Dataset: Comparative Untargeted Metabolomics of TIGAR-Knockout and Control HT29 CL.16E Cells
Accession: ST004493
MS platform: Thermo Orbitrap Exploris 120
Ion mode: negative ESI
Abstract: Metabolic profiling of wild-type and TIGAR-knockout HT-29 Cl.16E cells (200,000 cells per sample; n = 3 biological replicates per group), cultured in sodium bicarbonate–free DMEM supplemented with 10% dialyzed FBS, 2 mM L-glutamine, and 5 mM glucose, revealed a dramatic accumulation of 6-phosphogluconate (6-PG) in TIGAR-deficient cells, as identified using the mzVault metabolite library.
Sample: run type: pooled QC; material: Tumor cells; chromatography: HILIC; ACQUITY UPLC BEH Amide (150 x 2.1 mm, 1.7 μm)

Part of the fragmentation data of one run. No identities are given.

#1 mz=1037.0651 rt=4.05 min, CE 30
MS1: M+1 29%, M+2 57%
<pre>
124.009 = 38
162.883 = 32
202.055 = 57
202.079 = 1000
202.102 = 62
203.086 = 500
249.023 = 33
286.978 = 771
290.730 = 35
411.990 = 145
606.624 = 35
915.176 = 37
</pre>

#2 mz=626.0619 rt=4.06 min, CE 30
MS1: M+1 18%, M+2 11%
<pre>
124.007 = 1000
125.011 = 41
126.003 = 209
202.079 = 97
203.086 = 45
249.022 = 382
250.024 = 61
251.018 = 258
</pre>

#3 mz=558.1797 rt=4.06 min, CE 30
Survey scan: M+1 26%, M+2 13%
<pre>
124.007 = 923
201.068 = 43
202.079 = 1000
202.102 = 59
203.086 = 499
271.005 = 85
309.040 = 71
369.894 = 33
</pre>

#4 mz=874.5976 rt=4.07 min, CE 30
<pre>
124.007 = 176
202.079 = 46
249.022 = 1000
250.024 = 47
374.036 = 40
</pre>

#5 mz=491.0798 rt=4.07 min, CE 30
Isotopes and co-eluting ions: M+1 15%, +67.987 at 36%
<pre>
80.963 = 30
124.007 = 427
126.920 = 33
202.079 = 1000
202.102 = 67
203.087 = 536
491.079 = 60
</pre>

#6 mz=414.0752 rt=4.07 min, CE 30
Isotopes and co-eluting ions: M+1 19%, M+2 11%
<pre>
78.977 = 31
124.007 = 1000
201.071 = 44
202.079 = 762
203.086 = 381
</pre>

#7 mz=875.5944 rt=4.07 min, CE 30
<pre>
124.007 = 208
202.079 = 101
203.086 = 47
249.022 = 1000
250.024 = 164
251.018 = 194
374.036 = 37
</pre>

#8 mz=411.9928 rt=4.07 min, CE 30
<pre>
124.007 = 551
202.079 = 1000
203.087 = 567
290.937 = 34
</pre>

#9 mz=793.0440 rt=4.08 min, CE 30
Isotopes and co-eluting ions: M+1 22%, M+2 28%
<pre>
124.007 = 188
201.071 = 66
202.079 = 1000
203.086 = 603
271.004 = 580
272.005 = 44
418.003 = 39
428.715 = 36
</pre>

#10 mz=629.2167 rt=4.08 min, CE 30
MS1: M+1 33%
<pre>
124.007 = 521
176.795 = 33
201.070 = 41
202.079 = 1000
203.087 = 535
</pre>

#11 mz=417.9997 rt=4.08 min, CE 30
<pre>
124.007 = 1000
126.003 = 34
202.055 = 39
202.079 = 680
203.086 = 342
271.004 = 45
</pre>

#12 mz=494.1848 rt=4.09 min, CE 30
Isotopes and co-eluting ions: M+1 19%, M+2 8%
<pre>
124.007 = 1000
202.079 = 78
203.086 = 49
</pre>

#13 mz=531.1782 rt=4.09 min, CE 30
<pre>
124.007 = 802
195.044 = 34
200.052 = 33
201.072 = 36
202.079 = 1000
203.086 = 562
224.069 = 75
225.051 = 41
253.048 = 43
342.378 = 32
</pre>

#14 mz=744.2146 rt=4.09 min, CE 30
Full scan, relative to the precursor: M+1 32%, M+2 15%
<pre>
124.007 = 607
201.071 = 41
202.079 = 1000
202.102 = 57
203.087 = 451
208.254 = 34
266.064 = 31
318.981 = 31
326.893 = 30
418.025 = 30
441.807 = 35
</pre>

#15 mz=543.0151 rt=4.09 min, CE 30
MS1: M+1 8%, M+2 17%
<pre>
67.025 = 38
124.008 = 433
201.071 = 44
202.079 = 1000
202.102 = 47
203.087 = 526
249.050 = 40
271.005 = 325
455.974 = 35
509.263 = 37
525.134 = 37
</pre>

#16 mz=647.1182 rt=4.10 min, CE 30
<pre>
105.997 = 77
124.007 = 481
155.083 = 55
183.077 = 206
202.079 = 263
203.086 = 134
227.067 = 559
228.070 = 108
259.039 = 250
261.055 = 566
262.058 = 123
271.004 = 1000
272.005 = 209
273.000 = 159
</pre>

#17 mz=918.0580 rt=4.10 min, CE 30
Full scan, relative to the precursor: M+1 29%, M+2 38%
<pre>
124.008 = 122
202.079 = 1000
202.102 = 51
203.086 = 506
249.021 = 50
271.004 = 809
272.005 = 44
418.000 = 574
419.004 = 46
530.054 = 34
543.090 = 60
554.737 = 41
771.297 = 37
</pre>

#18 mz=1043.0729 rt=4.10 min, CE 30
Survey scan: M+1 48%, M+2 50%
<pre>
124.008 = 114
201.072 = 38
202.055 = 68
202.079 = 1000
203.086 = 539
261.189 = 32
271.004 = 482
418.000 = 867
419.001 = 67
543.094 = 60
579.422 = 33
</pre>

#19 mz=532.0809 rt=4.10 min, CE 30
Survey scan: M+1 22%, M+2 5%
<pre>
124.007 = 1000
141.067 = 38
151.051 = 40
169.062 = 30
180.078 = 32
195.042 = 47
196.025 = 42
200.050 = 46
202.079 = 285
203.086 = 132
224.068 = 107
225.051 = 68
241.046 = 58
253.046 = 104
</pre>

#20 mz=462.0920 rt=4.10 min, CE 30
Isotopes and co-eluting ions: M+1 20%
<pre>
124.008 = 338
126.003 = 50
148.957 = 32
150.096 = 30
201.071 = 62
202.079 = 1000
202.102 = 57
203.086 = 484
206.057 = 34
462.091 = 364
</pre>

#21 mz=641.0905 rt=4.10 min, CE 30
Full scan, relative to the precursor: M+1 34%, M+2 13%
<pre>
94.997 = 55
124.007 = 165
202.079 = 1000
203.086 = 591
224.068 = 54
373.228 = 31
445.323 = 37
454.664 = 31
</pre>

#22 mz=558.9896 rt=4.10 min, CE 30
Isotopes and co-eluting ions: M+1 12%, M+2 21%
<pre>
124.007 = 1000
201.070 = 45
202.079 = 950
202.102 = 54
203.086 = 505
271.003 = 210
539.328 = 31
</pre>

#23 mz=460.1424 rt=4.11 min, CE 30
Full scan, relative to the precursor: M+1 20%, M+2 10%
<pre>
124.007 = 1000
201.071 = 31
202.055 = 51
202.079 = 777
203.087 = 355
</pre>

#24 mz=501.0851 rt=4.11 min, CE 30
<pre>
110.035 = 30
124.007 = 423
144.024 = 70
201.072 = 45
202.055 = 61
202.079 = 1000
202.102 = 58
203.087 = 501
225.048 = 113
</pre>

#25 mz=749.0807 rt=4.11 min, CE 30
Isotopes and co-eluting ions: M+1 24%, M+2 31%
<pre>
124.007 = 624
202.079 = 365
203.086 = 176
249.022 = 1000
250.025 = 48
271.005 = 48
</pre>

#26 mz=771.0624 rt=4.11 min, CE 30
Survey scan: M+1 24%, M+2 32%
<pre>
124.008 = 181
201.071 = 71
202.055 = 67
202.079 = 1000
202.102 = 55
203.086 = 461
220.185 = 31
271.004 = 537
272.009 = 37
493.409 = 30
</pre>

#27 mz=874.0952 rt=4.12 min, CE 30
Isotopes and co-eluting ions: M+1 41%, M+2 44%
<pre>
94.085 = 32
124.008 = 109
201.070 = 49
202.079 = 1000
202.102 = 58
203.086 = 469
218.748 = 36
249.021 = 171
271.004 = 52
282.155 = 38
359.035 = 30
823.919 = 35
</pre>

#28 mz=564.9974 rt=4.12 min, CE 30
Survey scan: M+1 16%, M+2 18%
<pre>
124.007 = 592
202.079 = 1000
203.086 = 526
271.005 = 132
</pre>

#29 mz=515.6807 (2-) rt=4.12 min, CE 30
<pre>
124.007 = 414
134.047 = 524
158.926 = 114
202.079 = 1000
203.086 = 494
211.002 = 124
224.068 = 444
256.041 = 110
258.056 = 130
271.003 = 119
339.080 = 102
346.057 = 103
408.010 = 184
685.311 = 123
</pre>

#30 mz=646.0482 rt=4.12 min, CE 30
<pre>
124.007 = 126
161.963 = 30
183.077 = 43
201.073 = 42
202.055 = 62
202.079 = 1000
202.102 = 61
203.086 = 451
227.068 = 131
259.040 = 63
261.054 = 146
271.004 = 53
319.227 = 34
568.236 = 34
</pre>

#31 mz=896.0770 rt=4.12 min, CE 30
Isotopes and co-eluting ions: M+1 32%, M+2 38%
<pre>
124.007 = 40
201.072 = 38
202.079 = 1000
202.102 = 50
203.086 = 496
248.729 = 30
249.891 = 34
271.003 = 48
321.948 = 33
755.044 = 40
</pre>

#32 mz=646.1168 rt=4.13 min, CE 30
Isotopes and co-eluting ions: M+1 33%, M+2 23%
<pre>
124.008 = 97
183.078 = 47
194.872 = 31
201.071 = 58
202.079 = 1000
202.102 = 53
203.086 = 545
227.066 = 99
261.056 = 99
309.080 = 32
439.749 = 31
</pre>

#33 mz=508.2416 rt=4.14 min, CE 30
<pre>
78.959 = 80
124.007 = 358
126.057 = 34
201.071 = 51
202.055 = 49
202.079 = 1000
203.086 = 431
245.041 = 31
</pre>

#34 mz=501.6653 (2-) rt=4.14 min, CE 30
<pre>
124.008 = 138
134.047 = 461
158.926 = 90
202.079 = 1000
203.087 = 541
211.002 = 92
272.959 = 92
339.080 = 83
346.057 = 93
357.090 = 110
408.009 = 154
577.308 = 153
657.274 = 160
924.370 = 80
</pre>

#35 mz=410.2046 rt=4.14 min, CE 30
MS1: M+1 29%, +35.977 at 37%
<pre>
68.887 = 35
101.022 = 31
124.008 = 50
126.056 = 35
137.941 = 55
146.046 = 41
197.093 = 49
202.079 = 1000
202.102 = 60
203.086 = 592
</pre>

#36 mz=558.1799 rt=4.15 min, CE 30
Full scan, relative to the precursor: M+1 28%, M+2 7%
<pre>
97.898 = 31
106.060 = 36
108.121 = 32
124.007 = 336
201.070 = 35
202.055 = 52
202.079 = 1000
203.086 = 612
220.244 = 34
325.184 = 96
</pre>

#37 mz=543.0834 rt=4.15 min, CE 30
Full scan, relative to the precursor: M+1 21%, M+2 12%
<pre>
96.866 = 30
124.007 = 61
201.070 = 58
202.055 = 49
202.079 = 1000
203.086 = 550
249.049 = 132
321.915 = 34
</pre>

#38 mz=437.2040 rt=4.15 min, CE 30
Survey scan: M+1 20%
<pre>
124.008 = 94
201.072 = 34
202.079 = 1000
203.086 = 569
262.934 = 33
318.666 = 31
</pre>

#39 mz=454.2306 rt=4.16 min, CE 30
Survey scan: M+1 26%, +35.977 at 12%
<pre>
124.007 = 70
201.071 = 41
202.079 = 1000
203.086 = 533
227.836 = 34
349.746 = 32
</pre>

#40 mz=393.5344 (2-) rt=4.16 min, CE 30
<pre>
124.008 = 100
134.049 = 42
201.071 = 41
202.079 = 1000
202.102 = 58
203.086 = 518
245.044 = 113
246.048 = 79
336.723 = 31
641.681 = 31
</pre>

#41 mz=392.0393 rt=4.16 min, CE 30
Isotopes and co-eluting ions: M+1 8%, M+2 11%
<pre>
124.007 = 147
152.996 = 251
171.007 = 70
201.070 = 45
202.079 = 617
202.102 = 33
203.086 = 340
245.011 = 34
245.043 = 1000
246.048 = 53
</pre>

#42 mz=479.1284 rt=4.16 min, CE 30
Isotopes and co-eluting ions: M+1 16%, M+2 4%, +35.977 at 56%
<pre>
78.959 = 48
124.008 = 151
152.996 = 193
171.006 = 55
197.911 = 33
201.071 = 31
202.079 = 924
202.102 = 57
203.086 = 501
245.043 = 1000
246.046 = 53
</pre>

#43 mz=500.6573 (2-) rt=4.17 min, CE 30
<pre>
124.008 = 235
134.047 = 488
158.926 = 106
202.079 = 1000
203.086 = 489
245.044 = 134
315.024 = 112
339.079 = 109
346.056 = 123
357.090 = 115
408.011 = 177
655.261 = 100
657.279 = 125
924.374 = 126
</pre>

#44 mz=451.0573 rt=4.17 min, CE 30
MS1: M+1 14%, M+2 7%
<pre>
81.003 = 36
121.917 = 36
124.008 = 99
160.009 = 36
182.094 = 65
201.071 = 63
202.055 = 44
202.079 = 1000
203.086 = 545
226.084 = 125
252.062 = 157
304.062 = 70
326.043 = 98
</pre>

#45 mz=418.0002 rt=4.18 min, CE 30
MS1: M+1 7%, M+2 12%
<pre>
124.008 = 1000
165.028 = 31
202.079 = 155
203.087 = 92
271.004 = 153
</pre>

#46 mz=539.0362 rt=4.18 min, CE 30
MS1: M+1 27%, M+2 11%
<pre>
124.008 = 232
152.996 = 30
201.073 = 36
202.055 = 64
202.079 = 1000
202.102 = 58
203.086 = 519
245.043 = 347
286.157 = 30
</pre>

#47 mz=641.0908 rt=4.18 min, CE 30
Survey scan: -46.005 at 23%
<pre>
94.997 = 51
124.007 = 216
201.073 = 43
202.079 = 1000
202.979 = 33
203.086 = 564
224.068 = 54
245.043 = 159
258.055 = 47
271.004 = 163
302.050 = 31
392.040 = 93
</pre>

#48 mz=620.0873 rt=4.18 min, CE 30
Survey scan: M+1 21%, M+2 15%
<pre>
124.007 = 215
196.041 = 31
196.933 = 36
201.070 = 62
202.079 = 1000
203.086 = 560
217.989 = 33
245.044 = 225
302.849 = 34
387.778 = 31
395.924 = 30
</pre>

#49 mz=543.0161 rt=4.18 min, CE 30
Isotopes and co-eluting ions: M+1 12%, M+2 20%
<pre>
67.081 = 36
109.072 = 31
123.953 = 32
124.007 = 538
143.046 = 49
201.074 = 33
202.055 = 51
202.079 = 1000
203.086 = 540
249.050 = 35
264.153 = 35
271.004 = 441
315.868 = 32
</pre>

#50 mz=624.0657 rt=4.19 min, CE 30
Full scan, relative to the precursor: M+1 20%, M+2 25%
<pre>
124.007 = 1000
202.079 = 399
203.086 = 209
249.022 = 584
</pre>

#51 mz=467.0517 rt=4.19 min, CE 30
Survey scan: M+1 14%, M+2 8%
<pre>
124.008 = 64
201.071 = 57
202.079 = 1000
202.102 = 57
202.210 = 32
203.086 = 566
249.049 = 44
253.046 = 65
302.046 = 56
342.038 = 72
</pre>

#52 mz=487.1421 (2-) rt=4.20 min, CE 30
<pre>
124.007 = 650
134.047 = 245
158.926 = 52
202.079 = 1000
202.102 = 52
203.086 = 526
211.003 = 55
272.957 = 44
339.080 = 52
357.088 = 63
408.013 = 88
549.279 = 54
629.244 = 130
896.339 = 50
</pre>

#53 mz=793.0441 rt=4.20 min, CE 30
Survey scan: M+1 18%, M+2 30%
<pre>
124.007 = 174
187.027 = 36
202.079 = 1000
202.977 = 35
203.086 = 573
271.004 = 903
331.279 = 33
339.890 = 34
418.001 = 136
543.081 = 51
664.163 = 34
688.332 = 38
</pre>

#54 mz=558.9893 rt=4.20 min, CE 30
<pre>
124.007 = 707
201.071 = 55
202.079 = 1000
203.086 = 521
271.004 = 201
325.184 = 142
</pre>

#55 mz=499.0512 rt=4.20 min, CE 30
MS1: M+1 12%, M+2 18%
<pre>
78.959 = 39
124.007 = 1000
134.047 = 38
202.079 = 201
203.086 = 100
249.022 = 94
</pre>

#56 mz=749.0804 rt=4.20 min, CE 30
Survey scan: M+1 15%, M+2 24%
<pre>
124.007 = 267
201.070 = 50
202.079 = 1000
203.087 = 522
249.022 = 476
522.441 = 31
</pre>

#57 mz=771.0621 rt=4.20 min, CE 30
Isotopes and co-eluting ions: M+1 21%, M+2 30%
<pre>
86.034 = 30
124.008 = 189
201.072 = 36
202.055 = 31
202.079 = 1000
202.102 = 58
203.087 = 514
271.004 = 833
481.940 = 30
</pre>

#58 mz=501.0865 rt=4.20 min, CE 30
<pre>
78.959 = 911
110.037 = 83
124.007 = 227
134.047 = 489
144.024 = 232
158.926 = 82
202.079 = 1000
202.102 = 61
203.086 = 549
211.001 = 74
224.068 = 155
272.958 = 101
339.079 = 85
408.009 = 68
</pre>

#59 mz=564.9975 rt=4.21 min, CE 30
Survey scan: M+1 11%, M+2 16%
<pre>
124.007 = 790
201.071 = 48
202.079 = 1000
203.086 = 569
271.003 = 160
315.831 = 32
</pre>

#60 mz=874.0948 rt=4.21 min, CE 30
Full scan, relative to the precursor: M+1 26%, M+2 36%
<pre>
124.008 = 89
201.071 = 30
202.079 = 1000
203.086 = 500
249.022 = 157
271.005 = 74
</pre>

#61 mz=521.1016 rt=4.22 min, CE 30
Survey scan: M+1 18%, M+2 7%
<pre>
105.997 = 76
124.007 = 151
127.051 = 53
155.083 = 73
158.029 = 38
165.067 = 56
183.077 = 222
202.079 = 1000
202.102 = 56
203.086 = 510
227.067 = 268
259.040 = 84
261.055 = 145
271.005 = 115
</pre>

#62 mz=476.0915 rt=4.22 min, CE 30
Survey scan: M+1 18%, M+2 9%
<pre>
98.025 = 81
99.009 = 34
105.997 = 68
124.008 = 123
145.885 = 33
180.077 = 62
185.056 = 63
202.055 = 52
202.079 = 1000
203.086 = 473
224.068 = 213
225.053 = 53
</pre>

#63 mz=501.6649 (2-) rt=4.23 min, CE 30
<pre>
124.007 = 359
134.047 = 1000
144.024 = 282
158.925 = 213
202.079 = 374
203.087 = 216
211.001 = 206
224.068 = 242
272.957 = 215
339.078 = 212
346.055 = 184
357.089 = 225
408.010 = 321
657.271 = 326
</pre>

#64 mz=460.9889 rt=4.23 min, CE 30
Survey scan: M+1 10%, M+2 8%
<pre>
124.007 = 679
166.996 = 62
201.071 = 62
202.079 = 1000
203.086 = 523
313.993 = 63
394.964 = 32
444.082 = 34
</pre>

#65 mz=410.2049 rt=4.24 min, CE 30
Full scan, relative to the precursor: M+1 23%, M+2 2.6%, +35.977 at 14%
<pre>
201.072 = 38
202.079 = 1000
202.102 = 47
203.086 = 477
</pre>

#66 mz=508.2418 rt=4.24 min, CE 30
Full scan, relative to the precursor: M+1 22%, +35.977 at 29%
<pre>
78.959 = 37
124.007 = 214
201.069 = 44
202.055 = 55
202.079 = 1000
203.086 = 537
</pre>

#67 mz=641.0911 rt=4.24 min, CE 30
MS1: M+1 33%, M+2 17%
<pre>
94.997 = 41
201.071 = 30
202.079 = 1000
203.086 = 469
</pre>

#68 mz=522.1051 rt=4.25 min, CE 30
<pre>
78.959 = 34
124.007 = 38
183.078 = 66
201.071 = 64
202.079 = 1000
203.087 = 513
227.067 = 113
259.040 = 37
261.055 = 70
</pre>

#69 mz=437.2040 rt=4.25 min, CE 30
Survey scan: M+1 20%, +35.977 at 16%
<pre>
124.008 = 105
197.093 = 32
201.071 = 59
202.079 = 1000
203.087 = 574
</pre>

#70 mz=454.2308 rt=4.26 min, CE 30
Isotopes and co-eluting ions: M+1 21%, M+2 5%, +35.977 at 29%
<pre>
124.007 = 38
201.071 = 60
202.055 = 54
202.079 = 1000
202.980 = 31
203.086 = 532
</pre>

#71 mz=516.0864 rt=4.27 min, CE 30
<pre>
78.959 = 138
124.007 = 48
134.047 = 37
149.036 = 45
180.078 = 96
201.071 = 63
202.079 = 1000
203.086 = 485
224.068 = 230
258.056 = 35
</pre>

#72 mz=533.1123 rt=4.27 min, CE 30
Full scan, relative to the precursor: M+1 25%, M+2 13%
<pre>
124.007 = 69
202.055 = 46
202.079 = 1000
203.086 = 499
224.069 = 48
</pre>

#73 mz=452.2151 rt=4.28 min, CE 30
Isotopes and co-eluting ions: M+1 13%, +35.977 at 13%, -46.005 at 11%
<pre>
201.071 = 38
202.055 = 55
202.079 = 1000
203.086 = 516
</pre>

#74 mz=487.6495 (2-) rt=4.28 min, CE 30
<pre>
124.007 = 1000
134.047 = 385
145.015 = 76
158.926 = 80
202.079 = 622
203.086 = 356
211.002 = 93
224.068 = 88
249.050 = 79
339.078 = 76
342.039 = 201
346.055 = 97
408.012 = 105
629.245 = 154
</pre>

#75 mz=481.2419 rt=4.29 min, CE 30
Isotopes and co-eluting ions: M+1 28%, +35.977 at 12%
<pre>
95.865 = 31
202.079 = 1000
203.086 = 640
</pre>

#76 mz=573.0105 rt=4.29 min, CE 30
<pre>
124.008 = 31
201.071 = 54
202.079 = 1000
202.102 = 52
203.086 = 574
346.057 = 55
</pre>

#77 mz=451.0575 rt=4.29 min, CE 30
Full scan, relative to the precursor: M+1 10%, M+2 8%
<pre>
124.008 = 50
201.072 = 30
202.079 = 1000
203.087 = 473
252.063 = 44
</pre>

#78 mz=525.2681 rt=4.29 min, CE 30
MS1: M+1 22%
<pre>
201.072 = 34
202.043 = 38
202.079 = 1000
203.086 = 571
</pre>

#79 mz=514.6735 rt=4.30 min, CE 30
<pre>
78.959 = 145
134.047 = 68
180.078 = 81
201.071 = 40
202.079 = 1000
203.086 = 539
224.068 = 246
258.056 = 36
300.812 = 33
</pre>

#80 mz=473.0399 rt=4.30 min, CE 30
<pre>
124.007 = 32
201.071 = 42
202.079 = 1000
203.086 = 565
326.043 = 82
433.379 = 32
</pre>

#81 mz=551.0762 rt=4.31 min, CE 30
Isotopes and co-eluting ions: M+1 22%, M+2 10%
<pre>
141.068 = 41
151.052 = 58
152.036 = 43
169.062 = 88
195.040 = 58
201.071 = 62
202.079 = 1000
203.086 = 518
213.054 = 34
223.035 = 31
225.053 = 58
241.047 = 109
368.373 = 32
</pre>

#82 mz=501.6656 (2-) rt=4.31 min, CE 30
<pre>
124.007 = 311
134.047 = 825
158.925 = 195
202.079 = 1000
203.086 = 501
211.002 = 184
272.956 = 153
339.078 = 195
357.089 = 158
363.168 = 135
408.010 = 252
577.306 = 209
657.273 = 250
924.367 = 175
</pre>

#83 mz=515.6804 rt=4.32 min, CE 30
<pre>
78.959 = 89
134.046 = 36
166.063 = 30
180.078 = 84
201.071 = 40
202.079 = 1000
203.086 = 508
224.068 = 304
256.040 = 34
258.056 = 41
</pre>

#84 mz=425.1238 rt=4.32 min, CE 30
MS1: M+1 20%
<pre>
61.988 = 331
201.070 = 61
202.079 = 1000
203.086 = 469
346.057 = 84
</pre>

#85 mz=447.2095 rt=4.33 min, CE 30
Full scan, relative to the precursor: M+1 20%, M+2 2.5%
<pre>
82.887 = 32
130.088 = 334
201.070 = 53
202.079 = 1000
203.086 = 497
227.104 = 49
327.170 = 33
</pre>

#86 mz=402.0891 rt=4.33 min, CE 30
<pre>
96.960 = 33
100.934 = 51
124.007 = 32
201.072 = 33
202.079 = 1000
203.086 = 499
227.960 = 34
402.091 = 43
</pre>

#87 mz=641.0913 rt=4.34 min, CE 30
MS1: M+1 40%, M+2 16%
<pre>
94.997 = 54
202.055 = 58
202.079 = 1000
203.086 = 529
</pre>

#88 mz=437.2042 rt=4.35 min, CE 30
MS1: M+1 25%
<pre>
124.007 = 60
126.057 = 36
201.071 = 46
202.079 = 1000
202.102 = 58
203.087 = 499
</pre>

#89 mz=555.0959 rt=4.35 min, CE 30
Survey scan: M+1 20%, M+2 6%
<pre>
98.025 = 32
201.070 = 33
202.079 = 1000
203.086 = 516
246.050 = 43
</pre>

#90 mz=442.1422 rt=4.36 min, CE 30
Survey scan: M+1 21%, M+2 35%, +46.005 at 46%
<pre>
61.988 = 38
65.951 = 32
201.073 = 41
202.079 = 1000
203.086 = 508
268.130 = 38
</pre>

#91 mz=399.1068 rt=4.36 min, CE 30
<pre>
61.988 = 236
201.069 = 52
202.079 = 1000
203.086 = 500
242.103 = 59
275.295 = 30
</pre>
